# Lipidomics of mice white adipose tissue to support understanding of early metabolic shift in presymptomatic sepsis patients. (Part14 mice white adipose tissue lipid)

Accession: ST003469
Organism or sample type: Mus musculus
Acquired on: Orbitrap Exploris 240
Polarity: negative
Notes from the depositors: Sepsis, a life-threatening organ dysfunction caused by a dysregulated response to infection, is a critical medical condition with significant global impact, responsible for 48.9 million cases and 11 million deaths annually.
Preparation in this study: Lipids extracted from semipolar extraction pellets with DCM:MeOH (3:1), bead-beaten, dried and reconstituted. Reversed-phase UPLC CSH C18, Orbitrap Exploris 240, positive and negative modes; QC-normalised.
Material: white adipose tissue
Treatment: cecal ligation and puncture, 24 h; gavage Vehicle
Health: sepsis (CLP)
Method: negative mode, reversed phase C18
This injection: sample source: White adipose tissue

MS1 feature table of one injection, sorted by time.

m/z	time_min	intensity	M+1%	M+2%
762.566	10.54	2.2e5	-	-
1145.084	10.54	2.0e5	-	-
1102.116	10.54	2.0e5	-	-
1152.128	10.54	1.5e5	-	-
1143.086	10.55	2.6e5	-	-
1137.246	10.55	2.3e5	105	-
727.108	10.55	1.8e5	-	-
1183.129	10.55	1.6e5	-	-
1150.126	10.55	1.5e5	-	-
1160.149	10.55	1.4e5	-	-
1140.086	10.56	2.3e5	-	-
728.108	10.56	1.7e5	71	-
1137.144	10.56	1.6e5	-	-
1070.217	10.56	1.6e5	-	-
918.488	10.56	1.3e5	-	-
1209.166	10.56	1.3e5	61	-
203.087	10.57	6.3e5	-	-
1113.152	10.57	3.3e5	-	-
1070.144	10.57	1.8e5	-	-
1069.143	10.57	1.7e5	-	-
1206.169	10.57	1.6e5	75	-
1072.144	10.57	1.5e5	-	-
1069.218	10.57	1.4e5	-	-
1165.123	10.58	5.6e5	-	-
1047.240	10.58	3.6e5	43	-
203.074	10.58	2.5e5	-	-
1094.443	10.58	2.2e5	-	-
1148.198	10.58	1.4e5	-	-
981.466	10.58	1.3e5	-	-
964.483	10.59	7.5e5	-	-
241.056	10.59	7.4e5	-	-
225.025	10.59	6.2e5	-	-
1174.151	10.59	4.9e5	-	-
790.615	10.59	3.2e5	-	-
1144.084	10.59	3.0e5	-	-
1123.175	10.59	2.5e5	-	-
1022.213	10.59	2.3e5	-	-
850.500	10.59	2.3e5	-	-
911.462	10.59	2.2e5	-	-
1027.107	10.59	1.8e5	-	-
825.501	10.59	1.8e5	-	-
1182.127	10.59	1.8e5	-	-
826.497	10.59	1.8e5	-	-
1033.475	10.59	1.7e5	-	-
1162.429	10.59	1.3e5	-	-
1167.121	10.60	5.3e5	76	45
1071.143	10.60	2.2e5	-	-
1027.392	10.60	1.9e5	-	-
1145.199	10.60	1.8e5	100	-
1153.131	10.60	1.7e5	92	66
892.484	10.60	1.3e5	-	-
1067.219	10.60	1.3e5	85	-
297.047	10.61	1.0e6	25	19
1051.249	10.61	8.6e5	91	-
1139.234	10.61	2.5e5	-	-
1147.198	10.61	2.2e5	-	-
980.457	10.61	2.2e5	-	-
1081.173	10.61	2.1e5	-	-
1026.109	10.61	2.1e5	135	-
1079.173	10.61	1.7e5	95	-
1131.117	10.61	1.6e5	-	-
957.465	10.61	1.5e5	91	-
1027.449	10.61	1.5e5	-	-
1138.146	10.61	1.5e5	-	-
881.522	10.61	1.4e5	-	-
955.459	10.61	1.4e5	-	-
948.508	10.61	1.3e5	-	-
1020.221	10.62	9.3e5	55	-
224.027	10.62	6.7e5	17	-
902.513	10.62	6.6e5	41	17
1176.151	10.62	4.7e5	73	36
864.506	10.62	4.2e5	-	-
1112.147	10.62	3.2e5	-	-
912.467	10.62	2.9e5	58	-
1033.247	10.62	2.6e5	41	-
1032.470	10.62	2.6e5	-	-
970.500	10.62	1.7e5	84	-
953.124	10.62	1.5e5	-	-
1151.128	10.62	1.4e5	-	-
1133.127	10.62	1.3e5	-	-
897.500	10.63	6.2e5	36	-
1164.123	10.63	5.3e5	-	-
965.488	10.63	3.5e5	39	-
1123.185	10.63	2.4e5	-	-
1050.252	10.63	2.1e5	-	-
1103.118	10.63	2.0e5	-	-
1141.086	10.63	1.8e5	-	-
803.196	10.63	1.6e5	60	-
1184.126	10.63	1.6e5	87	-
824.497	10.64	3.8e5	-	-
880.520	10.64	2.3e5	-	-
886.480	10.64	1.9e5	-	-
1088.426	10.64	1.3e5	-	-
1166.122	10.65	7.5e5	-	-
1175.152	10.65	4.2e5	-	-
1142.085	10.65	3.8e5	-	-
865.509	10.65	1.8e5	-	-
1095.445	10.65	1.4e5	-	-
810.526	10.67	3.8e5	-	-
750.325	10.67	3.5e5	-	-
595.101	10.67	3.5e5	47	-
1026.174	10.67	3.4e5	-	-
760.354	10.67	2.5e5	-	-
872.496	10.67	2.1e5	-	-
1122.175	10.67	2.0e5	-	-
851.511	10.67	2.0e5	-	-
928.515	10.67	1.4e5	-	-
954.125	10.67	1.4e5	112	-
729.177	10.67	1.3e5	-	-
1025.171	10.68	3.0e5	-	-
940.484	10.68	1.3e5	-	-
754.321	10.70	1.3e5	66	-
597.100	10.71	1.3e5	-	-
811.529	10.72	1.3e5	-	-
792.553	10.75	1.0e6	49	14
1011.199	10.75	1.6e5	97	95
893.155	10.76	3.1e5	-	-
895.154	10.76	2.5e5	60	-
1146.086	10.79	1.4e5	87	88
894.156	10.80	2.9e5	-	-
341.049	10.81	2.1e5	-	-
207.837	10.82	5.0e5	-	-
1138.064	10.82	1.6e5	77	-
219.892	10.82	1.3e5	-	-
303.939	10.84	1.4e5	-	-
263.889	10.88	1.7e5	-	-
574.497	10.88	1.3e5	38	40
261.892	10.89	2.7e5	-	-
584.526	10.90	4.5e5	41	12
830.377	10.90	1.5e5	56	70
788.581	10.90	1.4e5	-	-
820.347	10.91	1.5e5	71	97
965.195	10.92	3.4e5	-	-
966.195	10.92	3.4e5	79	-
799.347	10.92	1.8e5	52	-
695.483	10.93	1.9e5	57	40
774.502	10.94	4.1e5	-	-
508.876	10.95	1.4e5	-	-
434.872	10.96	1.3e5	-	-
891.176	10.99	1.8e5	-	-
801.126	10.99	1.5e5	-	-
559.473	10.99	1.5e5	39	-
743.139	11.00	5.3e5	71	53
661.505	11.00	3.6e5	38	-
715.424	11.00	2.0e5	74	-
892.176	11.00	1.8e5	-	-
248.960	11.00	1.5e5	-	-
764.581	11.01	3.9e5	50	18
1133.132	11.01	3.8e5	-	-
421.226	11.01	2.6e5	25	-
679.497	11.01	1.7e5	-	-
802.126	11.01	1.3e5	71	39
953.122	11.02	4.9e5	-	-
651.476	11.02	4.8e5	48	39
1008.470	11.02	2.6e5	-	-
1356.870	11.02	2.0e5	94	93
678.496	11.02	1.8e5	-	-
1347.973	11.02	1.4e5	-	-
946.501	11.02	1.4e5	-	-
387.097	11.02	1.3e5	-	-
1070.442	11.03	2.1e5	49	-
1366.899	11.03	1.6e5	81	74
1085.128	11.03	1.3e5	-	-
796.398	11.04	1.0e6	50	45
780.336	11.04	9.3e5	-	-
955.120	11.04	4.0e5	59	-
806.426	11.04	3.8e5	46	15
239.949	11.04	3.7e5	-	-
887.462	11.04	2.0e5	-	-
749.479	11.04	1.7e5	-	-
782.336	11.04	1.6e5	-	-
231.932	11.04	1.4e5	-	-
241.946	11.04	1.4e5	-	-
205.988	11.04	1.3e5	-	-
352.853	11.04	1.3e5	-	-
249.978	11.05	7.0e5	8	-
954.122	11.05	4.0e5	-	-
1131.133	11.05	3.6e5	98	-
491.359	11.05	2.7e5	-	-
1134.132	11.05	2.5e5	62	-
784.374	11.05	1.6e5	-	-
1025.162	11.06	8.5e5	-	-
800.496	11.06	2.8e5	38	38
924.594	11.06	1.7e5	-	-
1348.977	11.06	1.4e5	-	-
956.458	11.06	1.3e5	69	-
1009.471	11.06	1.3e5	-	-
872.496	11.07	9.9e5	48	14
940.483	11.07	5.7e5	51	-
878.513	11.07	4.5e5	49	-
1002.455	11.07	2.7e5	45	23
840.506	11.07	2.7e5	-	-
1486.086	11.07	2.1e5	83	53
1001.453	11.07	2.1e5	-	-
827.511	11.07	1.7e5	50	-
862.485	11.07	1.7e5	44	-
856.526	11.07	1.6e5	-	-
1027.161	11.08	8.2e5	60	38
818.591	11.08	3.0e5	42	-
203.087	11.08	1.9e5	-	-
